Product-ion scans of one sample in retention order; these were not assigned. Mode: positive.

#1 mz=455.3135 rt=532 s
- 455.311 999
- 453.356 431
- 285.831 50
- 209.062 47
- 163.064 45
- 139.117 44
- 336.952 42
- 310.306 40
- 397.791 38
- 390.773 37
- 190.903 36
- 413.211 35
- 453.714 32
- 453.676 30

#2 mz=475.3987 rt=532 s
- 475.405 999
- 171.015 435
- 239.114 172
- 153.006 98
- 473.401 97
- 391.307 89
- 191.021 77
- 223.118 71
- 137.008 64
- 125.069 59
- 97.096 56
- 121.015 54
- 473.261 53
- 180.898 47

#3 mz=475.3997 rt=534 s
- 475.397 999
- 171.013 145
- 153.005 139
- 239.113 113
- 156.017 83
- 106.077 58
- 155.023 58
- 155.994 58
- 154.001 51
- 172.993 50
- 428.844 49
- 458.394 43
- 121.014 42
- 240.109 42

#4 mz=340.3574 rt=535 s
- 340.357 999
- 240.228 93
- 245.946 88
- 321.153 77
- 158.999 71
- 338.342 24

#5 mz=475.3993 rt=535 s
- 475.397 999
- 171.013 295
- 223.120 125
- 392.305 115
- 123.106 88
- 226.119 82
- 253.043 78
- 240.116 76
- 473.389 75
- 239.116 72
- 87.040 71
- 216.897 68
- 224.112 66
- 473.328 65

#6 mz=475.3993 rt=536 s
- 475.398 999
- 171.013 283
- 473.399 116
- 225.900 98
- 137.008 91
- 362.820 82
- 172.016 80
- 154.012 77
- 327.118 72
- 309.119 70
- 121.015 70
- 278.910 67
- 391.317 67
- 255.196 65

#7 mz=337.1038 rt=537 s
- 337.108 999
- 335.225 235
- 319.284 230
- 316.237 206
- 297.315 190
- 335.178 183
- 101.058 162
- 319.189 154
- 193.080 117
- 226.157 117
- 335.086 44

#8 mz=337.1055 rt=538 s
- 337.107 999
- 139.074 172
- 142.125 167
- 335.220 135
- 163.141 132
- 281.164 30

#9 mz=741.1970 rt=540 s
- 299.063 999
- 359.033 477
- 300.057 410
- 175.130 364
- 269.006 238
- 360.024 237
- 415.036 232
- 117.089 228
- 503.116 216
- 355.065 205
- 291.220 178
- 359.959 174
- 283.031 170
- 429.093 170

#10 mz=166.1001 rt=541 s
- 124.085 999
- 120.083 821
- 125.080 442
- 128.058 442
- 126.088 411
- 126.070 380

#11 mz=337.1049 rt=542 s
- 337.104 999
- 281.158 157
- 195.086 141
- 299.189 129
- 335.324 102
- 319.255 97
- 141.160 41

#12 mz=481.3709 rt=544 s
- 282.278 999
- 226.214 770
- 243.247 766
- 243.285 434
- 223.077 397
- 193.161 369
- 448.347 369
- 237.147 364
- 396.956 345
- 300.063 341
- 281.293 331
- 322.309 299
- 461.433 289
- 389.336 280

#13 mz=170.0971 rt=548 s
- 170.096 999
- 93.053 201
- 151.941 174

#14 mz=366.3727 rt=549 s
- 366.374 999
- 231.067 101
- 331.314 88
- 149.027 81
- 98.109 80
- 187.024 76
- 101.058 71
- 350.348 55
- 224.090 52
- 238.899 49

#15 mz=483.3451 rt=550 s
- 483.345 999
- 226.217 301
- 283.280 291
- 481.477 213
- 127.113 208
- 310.313 152
- 301.141 146
- 331.177 141
- 332.144 129
- 90.974 118
- 465.771 113
- 299.304 102
- 444.329 88
- 449.427 85

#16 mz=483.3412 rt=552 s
- 483.339 999
- 481.469 174
- 139.964 120
- 407.388 119
- 249.027 115
- 267.273 112
- 223.059 106
- 282.284 102
- 369.188 98
- 281.050 95
- 299.310 61
- 365.043 61
- 464.694 58
- 481.244 48

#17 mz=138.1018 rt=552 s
- 138.105 999
- 137.114 480
- 137.070 460
- 138.066 162

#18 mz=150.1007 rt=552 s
- 150.103 999
- 149.084 227
- 149.106 136
- 150.135 90

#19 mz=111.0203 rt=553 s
- 88.005 999

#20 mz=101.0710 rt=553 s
- 101.073 999
- 101.108 184
- 100.947 170

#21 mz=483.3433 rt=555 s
- 483.342 999
- 282.285 308
- 481.475 260
- 481.534 249
- 221.159 238
- 278.250 224
- 229.000 221
- 262.866 210
- 437.430 199
- 450.960 193
- 307.281 187
- 201.033 182
- 243.242 182
- 356.056 162

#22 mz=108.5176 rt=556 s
- 99.509 999
- 108.518 797
- 99.625 541
- 74.937 457

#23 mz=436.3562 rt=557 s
- 436.354 999
- 306.224 635
- 364.270 488
- 324.230 401
- 307.228 234
- 268.955 212
- 292.171 175
- 333.242 144
- 235.140 141
- 376.735 134
- 364.312 126
- 210.185 113
- 365.259 105
- 365.192 103

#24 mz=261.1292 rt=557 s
- 243.149 999
- 183.082 885
- 202.865 655
- 202.076 623
- 168.078 573
- 203.149 573
- 184.098 442

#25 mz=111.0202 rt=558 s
- 97.011 999

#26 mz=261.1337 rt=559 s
- 261.133 999
- 191.897 108

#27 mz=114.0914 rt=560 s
- 114.089 999
- 97.064 105
- 98.024 103

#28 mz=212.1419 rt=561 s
- 212.141 999
- 193.159 250
- 185.104 244
- 93.066 232

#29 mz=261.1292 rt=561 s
- 219.120 999
- 243.902 683
- 185.105 569
- 235.886 392
- 201.105 303

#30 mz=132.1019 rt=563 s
- 132.104 999
- 102.950 312
- 115.964 292
- 116.973 263
- 86.097 259
- 117.966 226

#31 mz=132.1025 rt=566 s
- 132.105 999
- 86.103 694
- 117.960 544
- 116.973 485
- 98.962 479
- 109.034 120

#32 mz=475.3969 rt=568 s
- 172.008 999
- 121.020 805
- 223.117 676
- 226.965 582
- 154.004 553
- 172.114 500
- 171.012 470
- 137.006 453
- 155.003 453
- 421.222 411
- 307.135 400
- 315.190 382
- 461.411 364
- 316.855 353

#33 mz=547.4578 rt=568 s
- 101.072 999
- 137.054 235
- 102.074 180
- 234.095 113
- 525.731 109
- 323.149 103
- 541.989 86

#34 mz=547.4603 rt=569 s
- 101.072 999
- 90.979 128
- 102.076 128
- 513.371 98
- 493.411 94
- 536.998 90
- 100.073 87
- 478.993 87
- 384.332 86
- 435.373 80
- 101.111 79
- 432.298 76
- 132.987 49

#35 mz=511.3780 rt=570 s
- 469.378 999
- 511.379 536
- 470.378 373
- 509.392 54
- 336.806 48
- 173.160 46
- 291.046 41
- 128.149 39
- 449.292 39
- 509.416 38
- 347.191 37
- 471.400 36
- 329.182 36
- 468.361 31

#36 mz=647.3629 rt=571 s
- 647.365 999
- 232.111 102
- 267.174 94
- 157.089 80
- 281.186 69
- 487.321 68
- 645.555 68
- 283.259 64
- 282.279 58
- 354.972 58
- 627.510 57
- 497.027 51
- 469.379 49
- 577.518 48

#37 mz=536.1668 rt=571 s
- 299.060 999
- 282.278 727
- 503.102 494
- 283.031 392
- 519.135 366
- 469.365 302
- 191.960 288
- 281.058 282
- 520.139 268
- 183.212 210
- 507.138 202
- 359.030 198
- 149.046 180
- 226.046 180

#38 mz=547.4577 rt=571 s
- 101.071 999
- 175.007 200
- 102.069 185
- 160.044 163
- 99.066 144
- 193.017 141
- 308.896 141
- 365.127 141
- 491.358 124
- 217.073 104
- 191.014 99
- 291.220 99
- 353.178 82
- 113.130 67

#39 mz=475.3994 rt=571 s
- 475.397 999
- 171.014 359
- 473.429 310
- 153.004 261
- 113.003 236
- 240.122 205
- 417.012 165
- 172.994 152
- 209.921 149
- 139.005 133
- 239.108 131
- 336.174 105
- 391.316 100
- 473.304 98

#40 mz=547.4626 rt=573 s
- 101.071 999
- 100.086 173
- 474.884 153
- 102.076 150
- 536.997 146
- 460.458 115
- 251.096 114
- 323.137 112
- 403.265 108
- 545.478 91
- 522.981 78
- 243.936 72
- 382.168 65
- 310.910 60

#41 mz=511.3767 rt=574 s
- 469.377 999
- 511.377 593
- 470.378 461
- 471.379 156
- 469.705 135
- 127.147 117
- 128.153 108
- 317.181 101
- 225.229 96
- 104.969 93
- 391.912 90
- 305.310 78
- 450.897 69
- 123.091 64

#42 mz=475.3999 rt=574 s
- 475.399 999
- 473.438 625
- 171.012 429
- 223.123 278
- 155.019 244
- 282.020 227
- 432.974 213
- 153.004 189
- 140.069 155
- 472.391 151
- 157.026 145
- 239.116 142
- 449.990 104
- 457.402 94

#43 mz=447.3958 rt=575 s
- 183.212 999
- 82.990 909
- 127.156 344
- 141.168 313
- 445.270 305
- 265.191 274
- 128.152 263
- 445.231 258
- 445.407 249
- 85.108 235
- 222.988 213
- 277.107 190
- 101.123 134
- 447.397 134

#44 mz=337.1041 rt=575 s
- 337.103 999
- 277.108 193
- 107.972 184
- 279.105 165
- 181.925 160
- 247.021 154
- 151.094 150
- 335.222 147
- 224.248 61
- 224.004 48
- 224.140 41
- 225.042 39
- 224.222 35

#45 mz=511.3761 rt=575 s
- 469.375 999
- 511.372 647
- 470.382 474
- 240.125 80
- 471.370 76
- 469.541 68
- 472.389 60
- 287.176 59
- 148.933 55
- 262.090 52
- 473.984 50
- 468.202 43
- 288.170 37
- 469.792 37

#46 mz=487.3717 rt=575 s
- 487.366 999
- 122.963 665
- 485.365 427
- 305.169 228
- 249.075 222
- 413.379 209
- 183.222 191
- 127.148 173
- 85.098 167
- 82.989 163
- 286.990 163
- 136.070 159
- 191.882 151
- 469.369 125

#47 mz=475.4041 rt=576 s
- 473.432 999
- 309.200 206
- 112.999 165
- 289.055 158
- 279.190 154
- 235.166 148
- 391.237 140
- 271.118 134
- 316.822 128
- 171.015 117
- 295.204 117
- 223.114 115
- 429.285 105
- 459.088 103

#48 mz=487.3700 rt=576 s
- 487.365 999
- 229.105 107
- 485.350 86
- 149.026 84
- 469.379 74
- 321.238 70
- 464.976 67
- 485.398 67
- 305.197 63
- 183.209 62
- 484.399 60
- 322.178 58
- 336.796 56
- 381.806 45

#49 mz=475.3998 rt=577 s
- 473.426 999
- 475.401 916
- 171.011 461
- 432.388 315
- 304.984 312
- 223.095 293
- 155.182 283
- 239.110 283
- 172.019 274
- 433.992 204
- 427.984 194
- 182.896 191
- 346.798 191
- 153.001 172

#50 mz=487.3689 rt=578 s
- 487.365 999
- 305.163 174
- 141.160 126
- 288.179 97
- 485.556 94
- 163.096 82
- 122.963 79
- 289.189 70
- 373.306 67
- 83.004 65
- 190.900 62
- 484.385 62
- 333.264 54
- 162.905 53

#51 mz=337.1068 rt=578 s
- 337.107 999
- 184.898 220
- 222.125 195
- 270.822 176
- 335.216 164
- 125.080 160
- 208.170 157
- 335.182 155
- 291.194 150
- 318.778 131
- 322.225 47
- 194.199 33

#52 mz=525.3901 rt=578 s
- 525.388 999
- 523.384 187
- 85.102 177
- 487.365 169
- 291.830 102
- 456.226 101
- 305.162 94
- 208.909 83
- 484.386 82
- 329.169 79
- 465.040 78
- 483.393 75
- 191.018 74
- 243.931 72

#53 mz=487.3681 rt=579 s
- 487.368 999
- 332.915 83
- 323.163 79
- 282.925 79
- 265.196 59
- 262.866 58
- 306.170 57
- 305.161 54
- 484.367 50
- 470.986 47
- 203.021 45
- 373.004 42
- 485.425 42
- 305.128 33

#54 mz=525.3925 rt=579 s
- 525.389 999
- 523.369 343
- 523.433 201
- 483.402 96
- 80.947 90
- 252.002 86
- 484.403 78
- 487.363 74
- 190.901 63
- 190.884 60
- 234.882 57
- 288.180 54
- 487.411 50
- 206.916 47

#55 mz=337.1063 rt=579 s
- 337.107 999
- 335.186 85
- 311.973 32

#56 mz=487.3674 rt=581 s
- 487.365 999
- 122.959 153
- 305.163 126
- 211.098 106
- 485.347 83
- 159.004 75
- 242.118 66
- 485.423 58
- 343.086 52
- 285.818 49
- 332.054 35
- 326.814 34
- 358.435 23
- 485.712 22

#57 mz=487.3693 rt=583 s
- 487.371 999
- 323.170 337
- 305.165 334
- 101.067 311
- 354.811 234
- 331.152 217
- 263.024 205
- 328.807 185
- 122.966 183
- 327.255 180
- 274.801 140
- 318.793 126
- 220.777 31

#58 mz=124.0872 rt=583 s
- 124.088 999
- 93.073 37

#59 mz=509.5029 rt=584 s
- 509.505 999
- 254.248 583
- 282.276 442
- 271.278 293
- 226.217 248
- 469.388 232
- 310.314 187
- 253.262 172
- 183.215 150
- 283.275 127
- 299.304 119
- 243.251 101
- 300.311 82
- 338.892 68

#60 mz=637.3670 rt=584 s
- 569.380 999
- 570.393 408
- 457.267 134
- 572.382 126
- 571.396 118
- 469.162 96
- 570.448 89
- 457.300 86
- 327.121 81
- 459.260 80
- 637.361 78
- 355.156 72
- 157.120 70
- 487.325 70

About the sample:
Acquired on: maXis
Run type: blank
Method: C18 reverse phase, ESI positive, maXis
Dataset: Shiseido skin samples
Tags: skin, beauty products
